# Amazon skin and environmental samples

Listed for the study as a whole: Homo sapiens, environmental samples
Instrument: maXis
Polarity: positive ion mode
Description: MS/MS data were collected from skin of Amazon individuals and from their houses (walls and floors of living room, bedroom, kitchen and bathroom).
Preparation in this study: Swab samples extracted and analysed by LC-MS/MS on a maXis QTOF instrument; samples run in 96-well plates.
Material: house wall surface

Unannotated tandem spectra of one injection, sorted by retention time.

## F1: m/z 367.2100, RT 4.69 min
data <- data.frame(mz = c(99.044, 123.078, 153.090, 167.109, 183.100, 209.125, 263.157, 331.191, 331.224, 349.175, 351.253, 365.194, 365.230, 367.208),
  rel = c(86, 44, 43, 40, 57, 55, 41, 45, 50, 45, 38, 100, 37, 73))

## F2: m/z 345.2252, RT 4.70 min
data <- data.frame(mz = c(89.064, 97.067, 123.081, 139.082, 153.094, 179.079, 179.116, 258.122, 292.198, 309.206, 310.253, 328.248, 336.175, 345.225),
  rel = c(6, 6, 11, 6, 7, 6, 6, 6, 6, 10, 8, 11, 6, 100))

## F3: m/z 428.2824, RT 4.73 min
data <- data.frame(mz = c(111.116, 123.080, 133.065, 133.087, 155.105, 163.110, 238.253, 239.255, 330.317, 331.318, 395.271, 409.260, 428.281),
  rel = c(3, 4, 4, 6, 3, 3, 17, 3, 100, 22, 4, 4, 23))

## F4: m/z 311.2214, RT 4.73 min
data <- data.frame(mz = c(95.048, 119.085, 123.117, 155.105, 165.131, 171.012, 185.025, 199.042, 211.171, 275.202, 293.171, 293.214, 294.214, 311.222),
  rel = c(61, 51, 47, 51, 75, 64, 53, 47, 54, 72, 48, 87, 51, 100))

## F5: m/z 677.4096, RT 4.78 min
data <- data.frame(mz = c(125.097, 131.072, 133.086, 135.086, 177.112, 355.192, 371.226, 377.180, 379.189, 415.243, 579.444, 580.447, 597.455, 675.334),
  rel = c(35, 51, 100, 36, 56, 38, 46, 50, 71, 33, 87, 59, 48, 46))

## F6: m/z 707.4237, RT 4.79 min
data <- data.frame(mz = c(89.063, 111.120, 133.085, 134.091, 163.078, 327.204, 355.192, 548.035, 609.459, 610.454, 611.461, 627.466, 628.474, 682.250),
  rel = c(21, 22, 31, 26, 17, 19, 43, 18, 100, 24, 20, 30, 21, 18))

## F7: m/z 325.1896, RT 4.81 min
data <- data.frame(mz = c(107.070, 107.086, 121.068, 133.102, 141.090, 167.106, 177.112, 199.045, 227.072, 271.164, 289.176, 291.188, 307.190, 309.208),
  rel = c(74, 56, 79, 55, 58, 68, 59, 54, 78, 61, 73, 93, 100, 72))

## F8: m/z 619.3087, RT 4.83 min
data <- data.frame(mz = c(123.078, 125.059, 227.129, 245.139, 316.202, 321.149, 322.152, 323.147, 339.161, 340.161, 367.179),
  rel = c(4, 3, 3, 3, 4, 100, 22, 7, 32, 5, 3))

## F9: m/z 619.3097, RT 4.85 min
data <- data.frame(mz = c(89.061, 321.150, 322.153, 323.149, 325.185, 339.160, 340.160),
  rel = c(3, 100, 14, 3, 4, 22, 5))

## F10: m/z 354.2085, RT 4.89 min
data <- data.frame(mz = c(91.053, 97.102, 107.070, 111.118, 185.028, 199.043, 296.179, 311.166, 313.182, 314.185, 331.193, 332.194, 333.195, 354.214),
  rel = c(7, 6, 5, 5, 7, 7, 5, 5, 100, 17, 84, 20, 9, 5))

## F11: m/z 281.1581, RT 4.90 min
data <- data.frame(mz = c(91.054, 95.085, 119.085, 125.060, 137.098, 149.023, 153.129, 178.162, 180.091, 207.080, 211.073, 263.205, 264.167, 265.175),
  rel = c(85, 56, 54, 40, 37, 54, 36, 54, 38, 35, 100, 51, 40, 73))

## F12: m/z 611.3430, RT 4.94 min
data <- data.frame(mz = c(91.056, 105.069, 159.010, 259.221, 281.156, 295.173, 299.168, 300.170, 313.183, 314.186, 317.179, 318.180, 331.194, 332.194),
  rel = c(9, 9, 10, 7, 14, 21, 72, 10, 100, 16, 64, 17, 83, 25))

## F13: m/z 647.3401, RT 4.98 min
data <- data.frame(mz = c(227.130, 253.213, 254.217, 335.165, 336.169, 337.161, 353.176, 354.179),
  rel = c(4, 17, 5, 100, 18, 6, 36, 5))

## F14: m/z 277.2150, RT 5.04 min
data <- data.frame(mz = c(93.070, 95.047, 95.084, 109.066, 125.137, 135.116, 139.120, 149.025, 161.098, 161.131, 193.122, 205.082, 206.169, 217.203),
  rel = c(47, 49, 76, 41, 48, 47, 44, 100, 44, 68, 63, 52, 51, 46))

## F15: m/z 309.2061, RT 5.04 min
data <- data.frame(mz = c(85.101, 99.045, 99.118, 123.079, 149.097, 151.114, 153.092, 209.079, 263.196, 290.213, 291.193, 292.190, 293.214, 307.191),
  rel = c(87, 72, 71, 71, 94, 60, 53, 55, 48, 100, 65, 48, 52, 67))

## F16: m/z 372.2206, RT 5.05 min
data <- data.frame(mz = c(93.067, 121.101, 125.095, 129.052, 137.060, 161.095, 167.142, 169.087, 197.120, 329.223, 335.259, 353.240, 353.267, 354.227),
  rel = c(62, 81, 62, 60, 83, 74, 100, 68, 72, 76, 71, 62, 76, 83))

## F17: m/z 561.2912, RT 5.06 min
data <- data.frame(mz = c(125.057, 157.091, 171.098, 213.113, 227.128, 245.135, 373.186, 374.190, 397.220, 401.214, 415.229, 525.266, 541.258, 543.280),
  rel = c(62, 44, 70, 42, 100, 50, 94, 48, 52, 71, 94, 71, 50, 94))

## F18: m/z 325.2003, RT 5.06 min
data <- data.frame(mz = c(137.096, 152.118, 153.087, 165.094, 205.119, 227.177, 263.207, 267.166, 279.223, 289.183, 290.221, 291.195, 307.186, 308.191),
  rel = c(77, 46, 45, 100, 51, 47, 61, 48, 45, 47, 61, 59, 91, 52))

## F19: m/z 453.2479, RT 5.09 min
data <- data.frame(mz = c(111.082, 121.103, 143.104, 145.099, 227.123, 351.124, 369.137, 401.266, 405.163, 419.275, 435.273, 451.200, 451.261, 453.245),
  rel = c(22, 23, 20, 16, 17, 16, 18, 22, 22, 16, 24, 20, 20, 100))

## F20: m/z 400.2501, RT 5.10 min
data <- data.frame(mz = c(91.052, 114.089, 123.119, 179.105, 181.119, 211.225, 212.239, 235.166, 300.163, 302.282, 308.188, 319.276, 320.291, 400.249),
  rel = c(15, 13, 18, 20, 15, 13, 13, 12, 12, 20, 13, 13, 13, 100))

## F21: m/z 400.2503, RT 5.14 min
data <- data.frame(mz = c(91.054, 101.096, 152.120, 191.113, 193.122, 211.141, 283.151, 299.152, 302.284, 320.291, 347.229, 363.208, 383.199, 400.250),
  rel = c(69, 52, 44, 48, 54, 42, 45, 44, 67, 42, 44, 43, 48, 100))

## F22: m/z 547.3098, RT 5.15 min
data <- data.frame(mz = c(115.075, 125.064, 143.066, 171.101, 227.130, 245.139, 355.215, 449.347, 471.330, 511.291, 513.321, 529.303, 531.315, 545.341),
  rel = c(46, 38, 41, 83, 100, 89, 39, 38, 41, 74, 50, 86, 45, 42))

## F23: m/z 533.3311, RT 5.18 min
data <- data.frame(mz = c(89.058, 171.101, 227.125, 345.226, 359.238, 373.224, 374.228, 387.234, 388.241, 495.294, 497.309, 515.322, 516.326, 533.327),
  rel = c(38, 43, 37, 33, 43, 60, 44, 54, 41, 39, 38, 100, 41, 55))

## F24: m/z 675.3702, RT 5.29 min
data <- data.frame(mz = c(131.084, 189.089, 227.127, 230.215, 291.162, 319.275, 331.230, 349.181, 350.186, 351.179, 367.190, 368.197, 470.244, 673.388),
  rel = c(7, 7, 9, 5, 6, 6, 5, 100, 16, 6, 23, 8, 7, 7))

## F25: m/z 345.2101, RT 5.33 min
data <- data.frame(mz = c(91.053, 125.096, 153.089, 159.009, 171.101, 175.094, 183.173, 240.232, 241.235, 242.237, 327.199, 328.203, 343.297, 345.209),
  rel = c(16, 6, 6, 8, 11, 7, 6, 100, 30, 8, 85, 16, 14, 77))

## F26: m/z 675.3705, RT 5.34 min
data <- data.frame(mz = c(125.099, 171.136, 172.097, 179.102, 227.129, 241.136, 349.179, 350.183, 351.180, 367.191, 397.222, 470.251, 488.270, 639.334),
  rel = c(4, 7, 6, 3, 7, 4, 100, 17, 8, 17, 4, 3, 4, 7))

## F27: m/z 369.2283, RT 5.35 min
data <- data.frame(mz = c(91.054, 92.057, 171.011, 185.026, 327.199, 328.202, 329.199, 345.210, 346.212, 347.210),
  rel = c(16, 4, 6, 5, 100, 21, 6, 90, 24, 6))

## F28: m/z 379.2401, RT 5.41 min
data <- data.frame(mz = c(95.082, 105.033, 106.038, 134.061, 203.111, 244.177, 325.177, 359.251, 361.278, 363.219, 363.252, 363.311, 377.290, 379.235),
  rel = c(36, 48, 22, 37, 26, 22, 25, 23, 25, 35, 26, 44, 24, 100))

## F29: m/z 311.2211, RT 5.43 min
data <- data.frame(mz = c(91.051, 107.085, 111.080, 155.109, 157.101, 171.115, 189.109, 273.184, 291.202, 292.200, 292.228, 293.209, 309.204, 311.220),
  rel = c(72, 51, 47, 56, 39, 63, 49, 56, 47, 42, 63, 100, 41, 92))

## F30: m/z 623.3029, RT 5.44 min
data <- data.frame(mz = c(109.101, 133.085, 209.078, 223.141, 246.154, 299.157, 305.172, 435.194, 437.214, 438.215, 607.349, 620.393, 621.421, 623.302),
  rel = c(8, 8, 8, 10, 7, 7, 7, 10, 13, 10, 9, 10, 14, 100))

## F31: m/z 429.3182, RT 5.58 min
data <- data.frame(mz = c(91.053, 99.084, 133.066, 133.085, 135.114, 163.095, 177.110, 183.175, 235.167, 373.260, 393.256, 409.258, 412.314, 429.318),
  rel = c(3, 3, 4, 8, 4, 4, 3, 5, 3, 4, 4, 3, 3, 100))

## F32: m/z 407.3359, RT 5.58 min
data <- data.frame(mz = c(89.059, 97.098, 127.112, 133.086, 177.110, 179.148, 183.173, 239.146, 327.200, 351.211, 352.203, 363.290, 371.216, 407.338),
  rel = c(22, 35, 25, 48, 34, 18, 20, 33, 29, 21, 18, 18, 17, 100))

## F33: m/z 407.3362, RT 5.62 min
data <- data.frame(mz = c(89.059, 115.073, 133.086, 134.090, 177.112, 183.102, 183.172, 239.152, 285.198, 317.185, 345.207, 349.180, 371.258, 407.336),
  rel = c(43, 36, 100, 43, 93, 63, 78, 43, 32, 32, 41, 42, 39, 65))

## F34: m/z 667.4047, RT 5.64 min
data <- data.frame(mz = c(91.054, 163.116, 185.027, 199.041, 323.202, 327.199, 328.202, 341.214, 342.219, 345.209, 346.213, 359.225, 360.227, 473.344),
  rel = c(11, 8, 21, 16, 15, 55, 13, 100, 26, 32, 10, 66, 16, 18))

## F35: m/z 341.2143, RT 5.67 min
data <- data.frame(mz = c(91.054, 105.071, 134.092, 143.107, 145.097, 153.098, 171.014, 185.028, 199.043, 277.221, 279.227, 285.156, 325.242, 341.216),
  rel = c(12, 16, 8, 12, 13, 9, 9, 18, 8, 12, 10, 15, 10, 100))

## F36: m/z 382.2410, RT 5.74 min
data <- data.frame(mz = c(91.054, 119.085, 159.011, 171.010, 185.027, 199.042, 213.058, 323.203, 341.215, 342.218, 343.213, 359.225, 360.228, 361.225),
  rel = c(14, 5, 6, 8, 18, 9, 7, 6, 96, 20, 9, 100, 17, 6))

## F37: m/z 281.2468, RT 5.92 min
data <- data.frame(mz = c(95.088, 107.085, 111.116, 119.086, 121.101, 133.101, 139.111, 155.142, 161.134, 175.147, 253.254, 263.199, 263.238, 281.244),
  rel = c(29, 31, 46, 33, 25, 33, 51, 30, 43, 25, 38, 28, 47, 100))

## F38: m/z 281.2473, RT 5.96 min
data <- data.frame(mz = c(95.086, 111.086, 121.102, 165.133, 165.166, 175.118, 221.190, 221.223, 238.184, 245.228, 262.178, 263.201, 263.238, 281.243),
  rel = c(40, 42, 38, 44, 78, 46, 48, 42, 39, 38, 38, 59, 100, 61))

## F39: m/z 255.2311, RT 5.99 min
data <- data.frame(mz = c(85.101, 93.072, 107.084, 109.099, 111.115, 135.117, 137.132, 139.113, 193.197, 219.209, 220.213, 221.188, 237.221, 255.230),
  rel = c(58, 60, 82, 56, 59, 80, 66, 58, 55, 100, 61, 67, 93, 91))

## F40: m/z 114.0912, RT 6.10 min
data <- data.frame(mz = c(92.081, 114.091),
  rel = c(11, 100))

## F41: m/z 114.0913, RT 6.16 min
data <- data.frame(mz = c(86.919, 114.091),
  rel = c(11, 100))

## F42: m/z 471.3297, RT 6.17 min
data <- data.frame(mz = c(122.067, 133.089, 135.078, 209.108, 265.167, 281.224, 299.182, 331.169, 347.314, 355.217, 361.252, 362.219, 469.321, 471.329),
  rel = c(34, 33, 27, 29, 43, 42, 31, 28, 28, 38, 37, 42, 60, 100))

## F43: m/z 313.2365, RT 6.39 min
data <- data.frame(mz = c(97.100, 127.111, 131.073, 181.133, 237.218, 239.158, 252.241, 271.221, 277.218, 278.216, 295.229, 296.228, 311.219, 313.233),
  rel = c(13, 16, 10, 10, 10, 11, 10, 17, 26, 12, 19, 13, 10, 100))

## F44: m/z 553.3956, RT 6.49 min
data <- data.frame(mz = c(89.060, 101.060, 109.103, 133.086, 177.114, 183.104, 225.225, 227.201, 228.203, 229.208, 551.319, 553.399),
  rel = c(6, 4, 3, 11, 7, 3, 4, 100, 16, 4, 3, 7))

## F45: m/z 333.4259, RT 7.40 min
data <- data.frame(mz = c(89.093, 107.111, 133.136, 151.153, 152.157),
  rel = c(37, 4, 19, 100, 9))

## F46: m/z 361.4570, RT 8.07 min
data <- data.frame(mz = c(89.091, 107.106, 133.132, 151.150, 152.153),
  rel = c(40, 6, 18, 100, 10))

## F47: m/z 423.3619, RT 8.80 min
data <- data.frame(mz = c(95.086, 107.086, 109.101, 147.114, 149.132, 161.132, 205.197, 217.196, 327.266, 339.269, 403.358, 421.329, 421.360, 423.358),
  rel = c(19, 28, 38, 25, 25, 22, 21, 20, 40, 29, 26, 28, 26, 100))

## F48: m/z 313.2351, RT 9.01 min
data <- data.frame(mz = c(98.972, 123.079, 165.087, 173.111, 187.113, 191.036, 193.125, 215.177, 240.118, 259.195, 293.061, 303.682, 304.189, 313.236),
  rel = c(3, 3, 3, 4, 3, 3, 3, 4, 4, 3, 4, 4, 3, 100))

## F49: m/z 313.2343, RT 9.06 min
data <- data.frame(mz = c(111.084, 119.080, 125.130, 139.080, 165.089, 172.095, 201.115, 255.143, 257.150, 258.204, 268.137, 297.255, 311.233, 313.234),
  rel = c(4, 5, 4, 5, 4, 3, 6, 4, 3, 3, 4, 6, 8, 100))

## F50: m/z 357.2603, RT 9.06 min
data <- data.frame(mz = c(107.070, 169.124, 181.119, 185.047, 189.068, 243.193, 257.125, 280.201, 284.296, 296.306, 303.305, 355.283, 355.379, 357.262),
  rel = c(3, 2, 4, 3, 3, 3, 3, 3, 2, 3, 3, 14, 3, 100))

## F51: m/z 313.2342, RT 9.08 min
data <- data.frame(mz = c(115.964, 136.091, 139.085, 184.096, 189.134, 197.110, 207.140, 231.065, 231.128, 293.204, 294.219, 297.170, 311.145, 313.236),
  rel = c(4, 4, 3, 3, 4, 3, 6, 3, 3, 4, 3, 3, 3, 100))

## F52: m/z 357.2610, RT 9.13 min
data <- data.frame(mz = c(83.082, 103.074, 153.161, 164.148, 193.058, 193.114, 231.080, 285.252, 312.328, 337.347, 338.340, 341.210, 355.279, 357.260),
  rel = c(3, 2, 3, 3, 3, 2, 2, 3, 3, 3, 3, 6, 18, 100))

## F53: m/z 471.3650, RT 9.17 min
data <- data.frame(mz = c(160.120, 172.095, 175.108, 188.107, 195.137, 243.172, 393.343, 411.361, 412.361, 412.385, 429.373, 430.376, 469.386, 471.366),
  rel = c(5, 6, 5, 5, 6, 5, 6, 11, 7, 8, 36, 17, 17, 100))

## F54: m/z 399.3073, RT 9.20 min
data <- data.frame(mz = c(85.102, 110.922, 125.128, 129.077, 145.118, 161.133, 171.123, 177.107, 215.098, 383.334, 397.295, 397.316, 397.390, 399.308),
  rel = c(4, 4, 3, 3, 3, 4, 3, 3, 3, 3, 4, 5, 7, 100))

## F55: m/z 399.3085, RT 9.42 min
data <- data.frame(mz = c(107.085, 125.057, 130.084, 143.011, 189.024, 199.063, 299.149, 306.252, 329.046, 352.960, 375.206, 380.306, 397.322, 399.308),
  rel = c(5, 4, 3, 4, 3, 3, 3, 4, 3, 3, 4, 3, 6, 100))

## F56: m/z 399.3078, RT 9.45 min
data <- data.frame(mz = c(121.063, 129.089, 143.014, 161.050, 199.110, 229.198, 257.122, 293.282, 299.158, 316.276, 355.216, 393.276, 397.321, 399.307),
  rel = c(4, 4, 4, 4, 4, 3, 4, 3, 3, 4, 4, 5, 8, 100))

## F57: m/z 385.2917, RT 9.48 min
data <- data.frame(mz = c(113.064, 165.089, 187.059, 219.102, 225.075, 237.109, 254.248, 269.101, 343.131, 366.371, 367.281, 383.270, 383.315, 385.294),
  rel = c(4, 5, 4, 4, 4, 5, 5, 4, 4, 4, 5, 4, 11, 100))

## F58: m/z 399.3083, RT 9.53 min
data <- data.frame(mz = c(162.137, 221.090, 229.219, 239.127, 259.064, 273.115, 273.940, 339.136, 357.157, 364.133, 384.275, 397.289, 397.329, 399.309),
  rel = c(2, 2, 3, 2, 3, 3, 2, 3, 3, 3, 2, 7, 6, 100))

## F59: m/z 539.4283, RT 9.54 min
data <- data.frame(mz = c(106.071, 239.161, 242.082, 272.826, 299.353, 398.211, 504.833, 523.424, 536.580, 536.687, 537.372, 537.447, 537.576, 539.430),
  rel = c(2, 1, 2, 1, 1, 1, 1, 2, 4, 1, 2, 2, 4, 100))

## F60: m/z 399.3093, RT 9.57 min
data <- data.frame(mz = c(101.060, 171.137, 173.093, 198.138, 199.074, 296.292, 299.171, 300.166, 333.199, 358.122, 361.256, 380.323, 397.284, 399.309),
  rel = c(3, 3, 3, 5, 4, 3, 4, 3, 6, 3, 4, 4, 6, 100))
